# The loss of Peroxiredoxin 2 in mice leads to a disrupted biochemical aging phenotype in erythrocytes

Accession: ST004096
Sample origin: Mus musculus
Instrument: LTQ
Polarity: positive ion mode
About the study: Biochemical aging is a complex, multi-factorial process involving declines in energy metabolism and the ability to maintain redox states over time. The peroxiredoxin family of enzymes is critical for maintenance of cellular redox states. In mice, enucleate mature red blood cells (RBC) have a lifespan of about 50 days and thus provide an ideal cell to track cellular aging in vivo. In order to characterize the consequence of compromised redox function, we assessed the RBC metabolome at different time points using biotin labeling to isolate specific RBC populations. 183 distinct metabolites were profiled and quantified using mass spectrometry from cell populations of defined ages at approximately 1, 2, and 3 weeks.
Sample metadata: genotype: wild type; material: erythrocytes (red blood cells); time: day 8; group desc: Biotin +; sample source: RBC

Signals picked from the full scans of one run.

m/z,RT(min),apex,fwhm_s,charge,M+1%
665.4,5.54,5.0e4,6,1,52
754.4,5.54,4.1e4,4,-,-
133.1,5.54,2.3e4,8,-,-
556.2,5.54,2.3e4,6,-,-
849.6,5.54,2.2e4,2,-,-
906.3,5.54,2.1e4,5,-,-
823.8,5.54,1.9e4,7,-,-
683.9,5.54,1.8e4,4,-,-
864.7,5.54,1.8e4,4,-,-
896.4,5.54,1.7e4,4,-,-
787.2,5.54,1.6e4,4,-,-
616.7,5.54,1.5e4,3,-,-
911.5,5.54,1.5e4,3,-,-
515.3,5.54,1.4e4,4,-,-
249.2,5.54,1.4e4,4,-,-
647.8,5.54,1.4e4,3,-,-
189.1,5.54,1.3e4,6,-,-
543.3,5.54,1.1e4,4,-,-
335.2,5.55,4.8e4,3,-,-
606.5,5.55,2.8e4,2,-,-
365.4,5.55,2.3e4,2,-,-
879.6,5.55,1.7e4,4,-,-
190.2,5.55,1.2e4,3,-,-
587.3,5.55,1.2e4,3,-,-
424.3,5.56,5.3e4,2,-,-
468.3,5.56,5.2e4,2,-,-
341.3,5.56,5.0e4,2,-,-
410.2,5.56,2.7e4,2,-,-
781.2,5.56,2.4e4,2,-,-
382.4,5.56,2.1e4,2,-,-
728.7,5.56,2.0e4,2,-,-
863.7,5.56,1.4e4,2,-,-
564.4,5.56,1.9e4,2,-,-
174.1,5.56,1.8e4,4,-,-
213.1,5.56,1.5e4,8,-,-
266.4,5.56,9.9e3,5,-,-
292.2,5.57,6.7e4,2,-,-
425.2,5.57,6.0e4,2,-,-
558.2,5.57,2.9e4,2,-,-
193.1,5.57,1.1e4,3,-,-
438.3,5.57,7.5e3,3,-,-
453.5,5.58,2.0e4,2,-,-
277.4,5.58,9.1e3,3,-,-
270.3,5.58,4.2e4,2,-,-
791.4,5.58,2.3e4,4,-,-
706.5,5.59,3.5e4,5,-,-
696.9,5.60,1.8e4,2,-,-
694.6,5.60,5.8e4,3,-,-
650.5,5.60,2.7e4,4,1,41
729.7,5.61,2.8e4,12,-,-
730.8,5.62,2.4e4,3,-,-
765.3,5.62,1.3e4,8,-,-
803.5,5.62,7.1e3,3,-,-
731.5,5.62,6.5e4,6,-,-
714.9,5.62,1.5e4,3,-,-
104.2,5.62,1.2e4,3,-,-
742.1,5.62,8.5e3,4,-,-
608.3,5.62,7.7e3,2,-,-
723.4,5.63,6.7e4,4,-,-
404.1,5.63,3.5e4,3,-,-
793.4,5.64,3.2e4,8,-,-
895.4,5.64,2.3e4,3,-,-
526.3,5.64,2.2e4,1,-,-
570.4,5.64,1.2e4,2,-,-
536.2,5.64,7.0e3,3,-,-
239.2,5.64,2.1e4,12,-,-
693.4,5.64,1.6e4,2,-,-
243.2,5.64,1.5e4,4,-,-
179.1,5.64,1.5e4,4,-,-
687.0,5.64,1.2e4,2,-,-
796.1,5.64,9.0e3,1,-,-
454.2,5.65,2.9e4,4,-,-
443.5,5.65,2.4e4,3,-,-
382.2,5.65,2.0e4,15,-,-
468.2,5.65,1.7e4,4,-,-
512.0,5.65,1.6e4,2,-,-
890.6,5.65,1.2e4,5,-,-
145.2,5.65,1.1e4,5,-,-
879.6,5.65,9.3e3,1,-,-
363.2,5.66,3.5e4,5,-,-
256.2,5.66,2.5e4,3,-,-
425.4,5.66,2.0e4,4,-,-
449.8,5.66,1.8e4,6,-,-
831.5,5.66,1.7e4,1,-,-
532.4,5.66,1.5e4,4,-,-
692.2,5.66,1.5e4,11,-,-
591.3,5.66,1.4e4,3,-,-
694.3,5.66,1.4e4,2,-,-
569.2,5.66,1.2e4,3,-,-
798.3,5.66,1.1e4,3,-,-
230.1,5.66,1.1e4,8,-,-
219.2,5.66,1.1e4,3,-,-
737.6,5.66,4.9e4,3,1,39
809.5,5.66,3.2e4,6,-,-
306.3,5.66,3.1e4,2,-,-
350.2,5.66,2.9e4,2,-,-
489.6,5.66,2.8e4,4,-,-
314.2,5.66,2.6e4,4,-,-
409.5,5.66,2.4e4,4,-,-
385.4,5.66,2.3e4,3,-,-
351.3,5.66,2.3e4,2,-,-
825.8,5.66,2.3e4,2,1,56
288.1,5.66,2.2e4,3,-,-
164.2,5.66,2.2e4,13,-,-
246.1,5.66,2.0e4,5,-,-
874.4,5.66,2.0e4,3,1,59
328.2,5.66,1.9e4,6,-,-
322.4,5.66,1.9e4,7,-,-
340.4,5.66,1.8e4,7,-,-
317.4,5.66,1.8e4,5,-,-
195.3,5.66,1.7e4,4,-,-
859.6,5.66,1.7e4,2,-,-
464.3,5.66,1.6e4,5,-,-
267.3,5.66,1.6e4,5,-,-
403.4,5.66,1.6e4,4,-,-
257.3,5.66,1.6e4,5,-,-
374.2,5.66,1.6e4,3,-,-
863.6,5.66,1.5e4,4,-,-
837.3,5.66,1.5e4,3,-,-
311.3,5.66,1.5e4,6,-,-
227.2,5.66,1.5e4,3,-,-
445.1,5.66,1.5e4,6,-,-
352.4,5.66,1.4e4,3,-,-
240.2,5.66,1.4e4,4,-,-
415.4,5.66,1.4e4,5,-,-
543.4,5.66,1.4e4,4,-,-
285.3,5.66,1.3e4,7,-,-
233.1,5.66,1.3e4,6,-,-
188.1,5.66,1.2e4,6,-,-
711.1,5.66,1.2e4,2,1,62
624.2,5.66,1.2e4,3,-,-
645.4,5.66,1.1e4,3,-,-
700.6,5.66,1.1e4,6,-,-
432.2,5.66,1.1e4,6,-,-
244.2,5.66,1.0e4,15,-,-
250.3,5.66,1.0e4,2,-,-
844.5,5.66,8.8e3,3,-,-
237.0,5.66,8.4e3,5,-,-
276.1,5.66,8.3e3,2,-,-
588.5,5.66,7.9e3,4,-,-
936.3,5.66,7.5e3,2,-,-
904.1,5.66,7.0e3,2,-,-
329.5,5.67,6.2e4,4,-,-
200.1,5.67,4.1e4,8,-,-
678.4,5.67,3.5e4,2,-,-
914.2,5.67,3.4e4,4,1,28
361.4,5.67,2.9e4,4,-,-
492.2,5.67,2.9e4,3,-,-
426.3,5.67,2.8e4,3,-,-
449.5,5.67,2.6e4,3,-,-
478.2,5.67,2.6e4,2,-,-
313.2,5.67,2.5e4,3,-,-
434.2,5.67,2.5e4,3,-,-
722.2,5.67,2.4e4,4,-,-
378.4,5.67,2.3e4,4,-,-
372.2,5.67,2.2e4,4,-,-
345.2,5.67,2.2e4,4,-,-
299.3,5.67,2.1e4,4,-,-
312.5,5.67,2.1e4,2,-,-
393.2,5.67,2.1e4,6,-,-
295.2,5.67,2.1e4,6,-,-
335.3,5.67,2.1e4,2,-,-
640.2,5.67,2.0e4,3,-,-
308.2,5.67,2.0e4,2,-,-
366.2,5.67,2.0e4,4,-,-
388.3,5.67,1.9e4,4,-,-
296.3,5.67,1.9e4,6,-,-
744.5,5.67,1.9e4,2,-,-
876.3,5.67,1.9e4,4,1,87
387.3,5.67,1.8e4,4,-,-
423.3,5.67,1.7e4,3,-,-
877.9,5.67,1.6e4,4,-,-
510.4,5.67,1.6e4,5,-,-
803.8,5.67,1.5e4,4,-,-
319.3,5.67,1.4e4,4,-,-
213.1,5.67,1.4e4,6,-,-
190.2,5.67,1.4e4,6,-,-
157.2,5.67,1.3e4,9,-,-
260.1,5.67,1.3e4,2,-,-
815.5,5.67,1.3e4,3,-,-
872.4,5.67,1.2e4,3,-,-
214.2,5.67,1.2e4,3,-,-
211.2,5.67,1.1e4,6,-,-
881.5,5.67,1.1e4,6,-,-
428.1,5.67,1.0e4,3,-,-
562.1,5.67,9.7e3,2,-,-
222.3,5.67,8.2e3,5,-,-
670.4,5.67,7.0e3,4,-,-
307.1,5.68,4.8e4,7,-,-
392.1,5.68,4.7e4,6,-,-
441.4,5.68,4.3e4,5,-,-
434.8,5.68,3.6e4,3,-,-
830.4,5.68,3.4e4,3,-,-
477.5,5.68,2.8e4,4,-,-
377.4,5.68,2.7e4,2,-,-
856.6,5.68,2.6e4,3,-,-
778.3,5.68,2.4e4,4,1,72
483.3,5.68,2.3e4,6,-,-
817.8,5.68,2.2e4,3,-,-
269.1,5.68,2.1e4,4,-,-
528.3,5.68,2.1e4,3,-,-
490.3,5.68,2.0e4,4,1,44
380.2,5.68,2.0e4,2,-,-
422.3,5.68,1.9e4,3,-,-
338.2,5.68,1.8e4,7,-,-
431.4,5.68,1.8e4,5,-,-
740.2,5.68,1.7e4,5,-,-
315.3,5.68,1.7e4,6,-,-
342.2,5.68,1.6e4,6,-,-
298.3,5.68,1.6e4,10,-,-
287.3,5.68,1.5e4,4,-,-
485.3,5.68,1.5e4,6,-,-
676.7,5.68,1.5e4,5,-,-
433.3,5.68,1.5e4,4,-,-
326.3,5.68,1.5e4,4,-,-
427.4,5.68,1.5e4,6,-,-
301.2,5.68,1.4e4,10,-,-
641.4,5.68,1.4e4,2,-,-
467.2,5.68,1.4e4,3,-,-
740.9,5.68,1.3e4,3,-,-
656.2,5.68,1.3e4,4,-,-
294.1,5.68,1.3e4,3,-,-
444.3,5.68,1.3e4,4,-,-
533.6,5.68,1.3e4,4,-,-
349.3,5.68,1.3e4,7,-,-
888.3,5.68,1.3e4,3,-,-
674.3,5.68,1.2e4,2,-,-
903.4,5.68,1.2e4,4,-,-
592.3,5.68,1.2e4,6,-,-
231.1,5.68,1.1e4,6,-,-
176.0,5.68,1.1e4,7,-,-
902.3,5.68,1.1e4,5,-,-
379.3,5.68,1.0e4,6,-,-
236.2,5.68,9.7e3,5,-,-
580.0,5.68,9.6e3,3,-,-
701.7,5.68,9.5e3,7,-,-
254.1,5.68,9.2e3,5,-,-
450.9,5.68,8.1e3,4,-,-
435.6,5.68,5.1e4,6,1,32
417.4,5.68,4.3e4,5,-,-
418.4,5.68,4.1e4,4,-,-
282.3,5.68,4.1e4,2,-,-
854.5,5.68,4.0e4,4,1,75
362.1,5.68,3.4e4,4,-,-
413.3,5.68,3.0e4,7,-,-
327.3,5.68,2.7e4,4,-,-
790.0,5.68,2.6e4,2,-,-
501.8,5.68,2.6e4,4,-,-
283.2,5.68,2.4e4,4,-,-
367.3,5.68,2.4e4,3,-,-
850.4,5.68,2.2e4,5,1,78
274.2,5.68,2.2e4,3,-,-
688.1,5.68,2.2e4,2,-,-
860.4,5.68,2.2e4,3,-,-
780.5,5.68,2.2e4,7,-,-
416.2,5.68,2.1e4,3,-,-
336.4,5.68,2.1e4,8,-,-
343.2,5.68,2.0e4,3,-,-
318.2,5.68,1.9e4,6,-,-
174.2,5.68,1.9e4,14,-,-
304.1,5.68,1.8e4,4,-,-
629.8,5.68,1.8e4,2,-,-
245.2,5.68,1.8e4,10,-,-
373.3,5.68,1.7e4,5,-,-
466.4,5.68,1.6e4,5,-,-
255.1,5.68,1.5e4,5,-,-
316.2,5.68,1.5e4,6,-,-
375.3,5.68,1.5e4,4,-,-
293.2,5.68,1.4e4,8,-,-
623.4,5.68,1.4e4,2,-,-
247.1,5.68,1.3e4,4,-,-
681.8,5.68,1.3e4,4,-,-
252.2,5.68,1.1e4,5,-,-
192.2,5.68,1.1e4,2,-,-
502.4,5.68,1.0e4,5,-,-
537.9,5.68,9.5e3,4,-,-
612.2,5.68,9.0e3,4,-,-
823.6,5.68,8.7e3,2,-,-
907.6,5.68,8.7e3,4,-,-
883.8,5.68,8.5e3,2,-,-
259.2,5.68,7.5e3,6,-,-
221.2,5.68,7.3e3,8,-,-
662.8,5.69,5.9e4,4,-,-
818.5,5.69,4.5e4,4,1,58
323.4,5.69,3.9e4,4,-,-
679.6,5.69,2.9e4,3,-,-
798.5,5.69,2.9e4,5,1,56
763.5,5.69,2.9e4,5,-,-
685.6,5.69,2.9e4,4,1,62
773.6,5.69,2.9e4,3,1,65
698.5,5.69,1.9e4,2,-,-
853.4,5.69,1.9e4,4,-,-
178.2,5.69,1.5e4,5,-,-
496.2,5.69,1.5e4,3,-,-
429.2,5.69,1.3e4,3,-,-
447.1,5.69,1.2e4,4,-,-
309.3,5.69,1.2e4,8,-,-
333.2,5.69,1.2e4,4,-,-
507.5,5.69,1.1e4,3,-,-
779.3,5.69,1.1e4,2,-,-
916.4,5.69,1.1e4,4,-,-
104.2,5.69,9.6e3,4,-,-
226.1,5.69,9.4e3,7,-,-
613.5,5.69,9.0e3,6,-,-
249.2,5.69,8.8e3,3,-,-
334.2,5.69,8.5e3,6,-,-
751.5,5.70,4.5e4,3,-,-
772.7,5.70,3.3e4,3,-,-
814.4,5.70,2.4e4,4,-,-
329.3,5.70,2.4e4,5,-,-
880.5,5.70,2.3e4,5,-,-
320.3,5.70,2.2e4,3,-,-
831.7,5.70,2.1e4,4,-,-
371.4,5.70,2.1e4,3,-,-
750.5,5.70,2.0e4,2,-,-
910.5,5.70,1.9e4,2,-,-
501.3,5.70,1.8e4,7,-,-
433.8,5.70,1.8e4,4,-,-
414.3,5.70,1.8e4,6,-,-
677.4,5.70,1.5e4,3,-,-
389.3,5.70,1.4e4,4,-,-
305.3,5.70,1.3e4,7,-,-
465.3,5.70,1.2e4,4,-,-
542.4,5.70,1.2e4,9,-,-
262.2,5.70,1.1e4,6,-,-
381.3,5.70,1.1e4,2,-,-
482.2,5.70,4.4e4,6,-,-
341.4,5.70,2.2e4,4,-,-
861.5,5.70,2.0e4,4,-,-
893.8,5.70,1.4e4,4,-,-
561.1,5.70,1.1e4,3,-,-
954.3,5.70,1.0e4,2,-,-
453.2,5.71,5.3e4,3,-,-
816.4,5.71,3.5e4,4,1,68
511.9,5.71,2.7e4,2,1,38
913.5,5.71,1.6e4,3,-,-
225.2,5.71,1.6e4,8,-,-
405.3,5.71,1.4e4,6,-,-
509.5,5.71,1.3e4,5,-,-
253.2,5.71,1.2e4,6,-,-
281.2,5.71,1.1e4,8,-,-
346.1,5.72,3.2e4,5,-,-
332.1,5.72,2.4e4,2,-,-
771.8,5.72,2.1e4,3,-,-
664.2,5.72,2.1e4,3,-,-
406.3,5.72,2.1e4,4,-,-
347.2,5.72,1.4e4,4,-,-
690.4,5.72,1.0e4,3,-,-
837.5,5.72,1.0e4,4,-,-
411.2,5.72,4.1e4,4,-,-
813.6,5.72,3.0e4,4,-,-
159.2,5.72,1.8e4,6,-,-
478.1,5.72,1.7e4,2,-,-
158.3,5.72,1.3e4,5,-,-
228.2,5.72,1.2e4,10,-,-
633.7,5.72,1.1e4,3,-,-
877.0,5.72,1.1e4,2,-,-
499.3,5.72,1.1e4,3,-,-
193.1,5.72,9.6e3,7,-,-
558.3,5.72,9.5e3,3,-,-
565.7,5.72,8.7e3,4,-,-
488.4,5.72,7.8e3,3,-,-
384.2,5.73,5.0e4,3,-,-
310.4,5.73,3.7e4,2,-,-
792.9,5.73,1.9e4,3,-,-
390.4,5.73,1.8e4,3,-,-
377.3,5.73,1.6e4,4,-,-
229.2,5.73,1.4e4,8,-,-
251.1,5.73,1.3e4,7,-,-
432.6,5.73,1.3e4,3,-,-
703.4,5.73,1.2e4,3,-,-
800.4,5.73,1.2e4,17,-,-
163.2,5.73,1.1e4,13,-,-
650.3,5.73,1.1e4,8,-,-
428.1,5.73,9.7e3,9,-,-
547.5,5.74,3.8e4,2,-,-
398.3,5.74,2.9e4,3,-,-
628.4,5.74,1.7e4,5,-,-
801.6,5.74,1.7e4,10,-,-
339.3,5.74,1.6e4,8,-,-
170.1,5.74,1.5e4,10,-,-
289.2,5.74,1.4e4,4,-,-
673.6,5.74,1.1e4,2,-,-
591.2,5.74,1.1e4,6,-,-
815.6,5.74,1.1e4,4,-,-
665.5,5.74,9.7e3,5,-,-
553.4,5.74,9.0e3,2,-,-
908.5,5.74,7.2e3,2,-,-
524.4,5.74,6.2e4,2,1,35
813.9,5.74,2.1e4,4,-,-
540.3,5.74,1.8e4,2,-,-
563.4,5.74,1.4e4,5,-,-
584.5,5.74,1.4e4,2,-,-
502.5,5.74,1.4e4,4,-,-
503.3,5.74,1.3e4,9,-,-
541.4,5.74,1.2e4,2,-,-
766.5,5.74,1.1e4,2,-,-
127.2,5.74,9.9e3,12,-,-
368.2,5.75,2.4e4,3,-,-
838.5,5.75,2.4e4,7,-,-
